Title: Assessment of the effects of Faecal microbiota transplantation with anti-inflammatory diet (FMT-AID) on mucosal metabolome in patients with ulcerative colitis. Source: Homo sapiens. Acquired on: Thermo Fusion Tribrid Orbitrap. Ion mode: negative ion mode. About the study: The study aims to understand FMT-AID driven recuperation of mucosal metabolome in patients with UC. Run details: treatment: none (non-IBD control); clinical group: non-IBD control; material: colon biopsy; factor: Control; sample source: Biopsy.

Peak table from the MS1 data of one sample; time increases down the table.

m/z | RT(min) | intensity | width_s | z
125.8730 | 2.57 | 4.1e4 | 16 | -
157.8721 | 2.57 | 3.7e4 | 31 | -
263.8524 | 2.57 | 3.4e4 | 26 | -
199.8993 | 2.57 | 3.0e4 | 94 | -
157.8628 | 2.57 | 2.4e4 | 24 | -
179.9093 | 2.57 | 2.2e4 | 26 | -
127.8701 | 2.57 | 2.2e4 | 24 | -
231.8802 | 2.57 | 2.0e4 | 10 | -
286.1047 | 2.57 | 1.9e4 | 14 | -
317.8306 | 2.57 | 1.8e4 | 87 | -
187.8736 | 2.57 | 1.8e4 | 21 | -
219.8626 | 2.57 | 1.8e4 | 23 | -
213.8893 | 2.57 | 1.7e4 | 24 | -
231.8634 | 2.57 | 1.7e4 | 31 | -
222.8113 | 2.57 | 1.6e4 | 12 | -
156.9251 | 2.57 | 1.4e4 | 42 | -
115.0036 | 2.60 | 2.6e5 | 42 | 1
320.0924 | 2.60 | 1.4e5 | 14 | 1
160.8419 | 2.60 | 1.2e5 | 28 | -
162.8389 | 2.60 | 1.2e5 | 28 | -
124.0072 | 2.60 | 5.6e4 | 7 | -
112.9991 | 2.60 | 3.8e4 | 189 | -
164.8360 | 2.60 | 3.6e4 | 28 | -
408.0683 | 2.60 | 2.1e4 | 64 | -
121.9044 | 2.60 | 2.1e4 | 33 | -
137.8989 | 2.60 | 1.8e4 | 89 | -
342.0743 | 2.60 | 1.6e4 | 10 | -
112.9875 | 2.60 | 1.5e4 | 44 | -
148.9495 | 2.60 | 1.4e4 | 23 | -
168.0430 | 2.60 | 1.3e4 | 28 | -
361.0910 | 2.60 | 1.3e4 | 10 | -
131.9154 | 2.60 | 1.2e4 | 99 | -
263.0708 | 2.63 | 4.1e4 | 12 | -
103.0036 | 2.63 | 2.3e4 | 102 | -
256.8464 | 2.63 | 1.2e4 | 26 | -
330.0769 | 2.66 | 8.5e4 | 33 | -
159.0105 | 2.66 | 2.7e4 | 100 | -
245.0602 | 2.66 | 1.8e4 | 9 | -
191.9299 | 2.66 | 1.4e4 | 82 | -
173.9260 | 2.68 | 2.2e5 | 98 | -
383.1147 | 2.68 | 6.3e4 | 26 | -
148.9186 | 2.68 | 2.1e4 | 90 | -
222.9847 | 2.68 | 1.4e4 | 56 | -
305.9319 | 2.68 | 1.4e4 | 21 | -
198.0348 | 2.68 | 1.2e4 | 21 | -
129.9362 | 2.71 | 1.6e5 | 98 | -
264.1372 | 2.71 | 3.6e4 | 19 | -
89.0258 | 2.71 | 2.7e4 | 57 | -
237.8976 | 2.71 | 1.6e4 | 97 | -
350.1224 | 2.71 | 1.3e4 | 26 | -
206.9726 | 2.74 | 3.3e4 | 124 | -
228.0643 | 2.74 | 3.2e4 | 106 | -
112.0151 | 2.74 | 1.7e4 | 156 | -
142.9362 | 2.74 | 1.6e4 | 52 | -
221.9028 | 2.74 | 1.5e4 | 85 | -
309.1093 | 2.74 | 1.3e4 | 21 | -
275.0512 | 2.77 | 5.6e4 | 14 | -
235.9443 | 2.77 | 3.5e4 | 10 | -
281.9502 | 2.77 | 3.2e4 | 9 | -
215.0327 | 2.77 | 3.1e4 | 12 | -
386.0864 | 2.77 | 1.8e4 | 59 | -
203.0186 | 2.77 | 1.8e4 | 12 | -
306.9890 | 2.77 | 1.5e4 | 7 | -
292.0415 | 2.77 | 1.4e4 | 7 | -
238.9316 | 2.77 | 1.3e4 | 21 | -
205.0354 | 2.77 | 1.2e4 | 24 | -
207.0635 | 2.80 | 6.2e4 | 14 | -
554.1241 | 2.80 | 1.7e4 | 26 | -
170.0457 | 2.80 | 1.5e4 | 110 | -
283.9029 | 2.80 | 1.5e4 | 101 | -
238.9127 | 2.80 | 1.5e4 | 35 | -
133.0505 | 2.80 | 1.3e4 | 16 | -
471.0087 | 2.80 | 1.2e4 | 36 | -
178.9776 | 2.83 | 5.0e4 | 112 | -
450.0353 | 2.83 | 3.0e4 | 68 | -
403.0211 | 2.83 | 2.2e4 | 59 | -
138.9874 | 2.83 | 2.1e4 | 99 | -
419.1006 | 2.83 | 2.0e4 | 68 | -
197.0315 | 2.86 | 2.0e5 | 31 | -
203.9363 | 2.86 | 2.4e4 | 97 | -
468.0456 | 2.86 | 1.9e4 | 61 | -
448.0771 | 2.86 | 1.5e4 | 61 | -
202.9647 | 2.92 | 4.4e4 | 10 | -
160.9985 | 2.92 | 3.3e4 | 10 | -
188.0175 | 2.92 | 3.3e4 | 10 | -
232.9980 | 2.92 | 2.6e4 | 10 | -
222.9989 | 2.92 | 2.0e4 | 10 | -
243.9680 | 2.92 | 1.3e4 | 10 | -
239.0149 | 2.92 | 1.3e4 | 9 | -
351.1130 | 2.94 | 2.2e5 | 71 | -
171.0273 | 2.94 | 1.9e5 | 12 | -
185.9624 | 2.94 | 1.3e5 | 12 | -
247.9625 | 2.94 | 7.7e4 | 12 | -
89.0255 | 2.94 | 2.6e4 | 43 | -
227.9048 | 2.94 | 2.3e4 | 10 | -
297.9451 | 2.94 | 1.8e4 | 9 | -
315.9501 | 2.94 | 1.7e4 | 9 | -
237.9337 | 2.94 | 1.6e4 | 7 | -
229.9019 | 2.94 | 1.5e4 | 9 | -
129.0363 | 2.94 | 1.4e4 | 9 | -
